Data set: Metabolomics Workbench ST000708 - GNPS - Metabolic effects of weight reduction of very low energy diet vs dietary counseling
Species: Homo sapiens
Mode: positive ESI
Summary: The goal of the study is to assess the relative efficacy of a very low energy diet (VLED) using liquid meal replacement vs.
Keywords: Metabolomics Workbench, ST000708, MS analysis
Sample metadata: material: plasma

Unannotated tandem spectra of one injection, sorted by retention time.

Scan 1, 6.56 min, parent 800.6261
184.0728 15
742.5736 100
800.6143 39

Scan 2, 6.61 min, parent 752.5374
363.2823 2
364.2882 2
387.2868 1
388.2844 2
579.5328 38
583.5063 7
609.5348 2
610.5368 3
611.5289 24
734.5318 1
750.1166 1
752.5472 100

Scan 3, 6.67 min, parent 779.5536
146.9769 6
184.0781 24
478.3297 31
594.5558 38
596.5501 8
638.5526 29
651.4298 12
719.4864 25
720.4672 51
720.4989 100
721.5019 13
768.5795 80
772.5168 17

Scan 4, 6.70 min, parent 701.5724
266.2825 4
267.2858 4
279.2675 4
280.2706 4
337.2729 91
338.2768 100
364.2599 51
365.2635 46
460.2805 5
461.2826 8
559.5075 3
560.5098 46
683.5146 8
699.2929 3

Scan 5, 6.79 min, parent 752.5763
361.2725 18
362.2751 32
363.2771 19
390.2771 12
391.2784 17
392.2810 12
610.5212 3
611.5355 100

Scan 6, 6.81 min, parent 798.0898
184.0717 26
502.3248 4
625.5095 11
626.5132 8
749.5028 16
750.5068 9
786.5927 100
787.5971 89
788.5999 8
798.0883 16

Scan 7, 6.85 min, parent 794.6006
184.0726 13
651.5316 3
652.5333 5
653.5421 48
794.5931 100

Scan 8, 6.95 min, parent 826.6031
184.0731 2
341.3035 3
627.5330 43
628.5346 2
739.5460 1
766.5264 3
768.5550 39
769.5559 2
826.5992 100

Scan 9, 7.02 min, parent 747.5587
184.0729 100
185.0756 16
604.5358 21
605.5389 16
606.5428 99
745.2164 3

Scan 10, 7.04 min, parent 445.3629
95.0878 5
139.0772 17
151.0716 11
163.1538 6
165.0859 9
177.1867 6
185.1125 5
186.1259 5
193.0835 9
221.1216 11
231.1347 5
289.2825 26
307.2978 8
389.3083 5
417.3839 26
427.3558 16
428.3763 15
445.3636 100

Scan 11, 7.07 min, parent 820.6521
184.0731 20
762.5999 100

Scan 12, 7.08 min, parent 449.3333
59.0633 43
366.1865 8
407.3828 6
449.3392 100

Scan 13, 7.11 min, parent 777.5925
184.0726 4
294.3142 3
295.3195 4
307.2986 4
308.3032 3
385.2730 81
386.2762 100
388.2926 3
392.2922 50
393.2947 41
508.2822 4
509.2842 7
636.5403 48
759.5510 8
762.5970 11
770.6040 11
775.0779 3

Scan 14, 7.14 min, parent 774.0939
125.0006 4
184.0718 100
185.0779 22
186.0777 15
463.2126 4
629.5374 9
629.5648 5
632.5530 9
726.5019 5
731.4825 5
731.5152 8
762.5644 12
762.6000 56
763.5856 41
763.6220 26
764.6133 5
770.6073 48

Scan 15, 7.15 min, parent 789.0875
124.9993 3
184.0726 100
185.0754 6
787.0807 4

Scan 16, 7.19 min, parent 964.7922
413.2654 18
574.5151 100
964.7895 54

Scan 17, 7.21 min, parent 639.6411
88.1129 38
264.2692 7
516.5114 2
534.5148 12
534.5347 5
552.5148 2
639.6349 100

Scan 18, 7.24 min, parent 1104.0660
264.2787 10
499.3318 18
534.5056 9
534.5272 100
534.5605 5
552.5428 67
579.5070 34
1104.0726 55

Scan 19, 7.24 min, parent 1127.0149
574.5206 69
575.5050 100
575.5300 35
580.5421 69
640.6132 24
728.5490 39
742.5167 39
742.5340 26
752.5568 88
775.5300 67

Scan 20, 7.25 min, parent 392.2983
71.0862 3
149.0230 100
150.0255 50
167.0325 12
168.0380 6
279.1603 4
280.1620 7
294.3167 5

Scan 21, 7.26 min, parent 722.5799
579.5311 10
580.5358 15
581.5388 100

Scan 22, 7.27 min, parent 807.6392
579.5326 42
624.5545 11
624.5980 2
666.5591 2
720.5524 29
748.5562 17
805.0768 2
807.6383 100

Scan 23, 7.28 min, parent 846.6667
184.0724 15
788.6076 100

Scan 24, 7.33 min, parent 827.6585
337.2736 9
392.2924 6
724.4714 3
728.5577 37
767.5086 100

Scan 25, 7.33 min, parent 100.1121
55.0575 87
58.0677 7
83.0872 89
100.1137 100

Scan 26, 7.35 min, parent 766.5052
361.2733 17
378.2725 41
389.3035 100
406.3054 18
512.3231 5
581.5374 8
611.5223 5
611.5484 5
625.5523 28
707.5114 4
766.4969 28

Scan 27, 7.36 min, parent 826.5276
184.0701 7
627.5379 6
723.4637 5
766.5046 100
768.5874 4
783.5313 7
790.5027 6

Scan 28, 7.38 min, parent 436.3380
88.1145 10
149.0243 86
167.0253 17
167.0367 11
261.1469 4
279.1662 9
376.0236 5
391.2840 100
406.2941 17
436.3407 90

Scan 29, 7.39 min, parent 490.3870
83.0880 6
100.1130 53
149.0233 3
161.0934 6
203.1020 2
279.1520 3
361.2084 2
391.2957 6
473.3970 12
490.3885 100

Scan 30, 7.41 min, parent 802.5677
184.0724 32
185.0785 3
186.0766 2
219.1742 4
538.4050 1
603.5608 1
639.5828 1
743.5766 1
744.6142 2
746.6163 2
759.5153 3
759.5422 4
785.5536 2
800.0270 1
802.5753 100

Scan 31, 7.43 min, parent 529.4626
57.0774 1
149.0581 2
161.0933 4
167.0725 1
179.1010 1
205.1165 3
217.1589 3
219.1715 11
231.1844 1
233.1888 1
235.1649 12
259.1655 5
399.3352 2
417.3383 11
473.4111 3
487.4394 5
487.4633 7
529.4593 100

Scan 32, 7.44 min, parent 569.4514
252.2698 3
264.2674 8
265.2751 15
266.2726 10
266.2863 2
266.3048 1
284.2882 2
521.5474 4
533.5565 13
549.5552 14
551.5480 42
569.4564 100

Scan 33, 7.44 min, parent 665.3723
264.2691 27
282.2780 6
511.1909 3
518.5272 3
530.5077 3
530.5355 4
548.5364 100
566.5529 31
567.2606 7
605.3127 4
623.3251 9
665.3688 7

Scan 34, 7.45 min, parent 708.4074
88.1112 7
593.5363 6
593.5587 4
609.5828 28
651.2089 20
663.4543 8
667.2283 100
667.2734 6
681.0156 8
708.4111 37

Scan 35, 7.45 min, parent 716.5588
100.1138 8
325.2684 8
325.2875 3
339.2887 24
378.2726 9
378.2846 3
378.2962 1
384.9861 2
392.2871 2
392.3053 1
575.5280 14
601.5037 7
601.5198 26
609.2588 3
698.5451 3
699.5042 20
716.5505 100

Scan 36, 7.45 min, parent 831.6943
184.0733 19
184.0946 1
387.3214 2
430.4021 1
603.5275 3
690.5404 3
771.6335 4
772.5162 9
773.6246 35
793.5236 6
831.6846 100

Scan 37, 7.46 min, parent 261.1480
54.9860 7
98.9763 100
99.9759 16
99.9834 26
139.9998 23
140.9688 22
141.0059 40
141.0382 19
158.9986 23
159.0332 35
159.9973 28
160.0353 42
160.0502 15
200.0664 6
201.0264 14
201.0594 23
205.1207 10
220.0925 12

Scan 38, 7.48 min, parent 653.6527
88.1132 33
264.2716 4
530.5335 1
548.5374 15
566.5485 9
653.6546 100

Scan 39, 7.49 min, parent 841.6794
184.0720 13
363.2885 31
392.2867 21
613.5471 10
613.5720 6
656.5686 25
754.5707 100
781.4930 8
781.5238 10
783.6013 6
808.5118 7

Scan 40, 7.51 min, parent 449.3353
59.0629 80
350.3474 4
419.3083 14
419.3329 4
449.3369 100

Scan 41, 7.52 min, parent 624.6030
59.0620 18
88.1111 4
234.1161 1
263.2362 1
327.2578 5
336.2656 4
463.3888 7
491.4007 5
537.3240 3
537.5596 5
548.5450 5
566.4099 3
589.4930 7
589.5144 4
624.6058 100

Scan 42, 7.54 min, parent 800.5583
184.0731 100
185.0749 15
392.2865 4
659.5854 18
757.5165 12
782.6617 5
800.5598 98

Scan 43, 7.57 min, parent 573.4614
59.0626 21
285.2309 2
299.2543 11
300.2641 9
313.2723 9
314.2787 13
327.2966 4
328.2945 2
538.4930 45
538.5161 6
556.4171 6
556.4448 2
556.4848 2
556.5288 3
573.4680 100

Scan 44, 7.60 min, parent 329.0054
80.9737 8
98.9844 85
174.9910 40
176.9904 36
250.9858 5
251.0037 5
252.9947 30
253.0203 5
329.0036 100

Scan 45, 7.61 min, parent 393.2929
71.0906 3
121.0302 3
149.0220 100
150.0255 83
151.0284 61
167.0345 6
168.0377 4
169.0360 10
280.1590 12
281.1558 5
310.1759 4
376.2601 23

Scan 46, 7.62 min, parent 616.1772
498.1409 2
557.1577 13
614.2297 1
616.1726 100

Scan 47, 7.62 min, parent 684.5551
251.1771 2
293.2295 15
339.2857 56
385.2703 7
385.2837 3
649.5182 31
667.4647 12
667.5149 16
684.5495 100

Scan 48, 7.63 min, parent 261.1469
98.9748 100
99.9738 13
99.9851 5
140.0024 25
140.0181 10
141.0044 38
141.0463 22
158.9888 5
159.0276 10
159.0391 7
159.9982 14
160.0344 14
201.0643 15
219.0973 8

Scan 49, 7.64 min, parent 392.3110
71.0876 4
149.0222 100
150.0262 50
167.0316 10
168.0372 7
279.1584 4
280.1621 5

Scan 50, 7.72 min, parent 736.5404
74.0995 5
88.1154 1
426.8230 4
477.3813 3
551.3294 2
579.5342 2
607.4055 3
663.4402 2
701.5143 2
701.5518 2
701.5704 5
736.5394 100

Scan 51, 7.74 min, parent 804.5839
164.0065 1
301.1339 3
385.2725 5
413.2624 36
414.2675 38
414.3045 3
420.3274 2
605.5278 3
663.5714 4
742.4555 2
744.4891 2
748.4788 2
748.5248 4
761.5333 4
761.5570 2
804.5782 100

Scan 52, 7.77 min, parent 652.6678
88.1131 22
322.2951 6
635.5566 13
652.6652 100

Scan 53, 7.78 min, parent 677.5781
59.0626 20
579.5060 5
579.5383 39
617.1791 35
617.2067 10
677.5804 100

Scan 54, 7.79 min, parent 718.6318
100.1120 26
184.0696 2
319.1945 2
603.5297 47
611.2595 1
617.1868 2
658.4710 3
658.4969 1
701.5269 3
718.6351 100

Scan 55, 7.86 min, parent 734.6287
88.1135 13
177.0948 1
184.0736 2
195.0996 1
219.1024 2
237.1128 3
356.9835 1
385.0190 1
397.0113 1
489.3866 6
576.4927 18
609.2652 5
609.2944 1
616.2068 1
669.3356 1
676.4643 2
699.3913 2
734.6291 100

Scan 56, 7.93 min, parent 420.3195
71.0879 7
149.0248 9
150.0258 9
162.9438 7
162.9519 5
222.0128 5
250.2562 5
255.9822 5
276.1695 6
281.0130 6
291.1994 12
313.0081 22
325.0392 22
385.1300 7
385.3184 26
403.2326 13
411.3125 34
420.3164 100

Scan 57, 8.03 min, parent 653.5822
59.0628 18
88.1113 1
102.1319 2
338.2935 1
355.2741 2
380.2787 1
382.2905 1
441.3472 5
492.4167 1
635.5461 3
651.3868 1
653.5759 100

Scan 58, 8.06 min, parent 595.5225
236.2368 7
240.2669 10
241.2762 8
264.2638 4
313.2744 18
314.2800 3
337.2744 77
338.2754 100
339.2899 16
577.5189 73
577.5809 19
578.5317 9
595.5204 12

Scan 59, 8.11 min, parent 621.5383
262.2538 25
263.2542 22
265.2612 3
281.2643 3
337.2719 7
338.2790 8
339.2877 29
341.3061 5
573.5798 4
585.5771 6
603.5303 24
603.5886 100
621.5424 50

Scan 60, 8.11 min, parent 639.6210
337.2735 7
338.2770 9
339.2892 32
340.2930 37
341.3052 9
342.3062 11
604.5371 100
622.5469 9
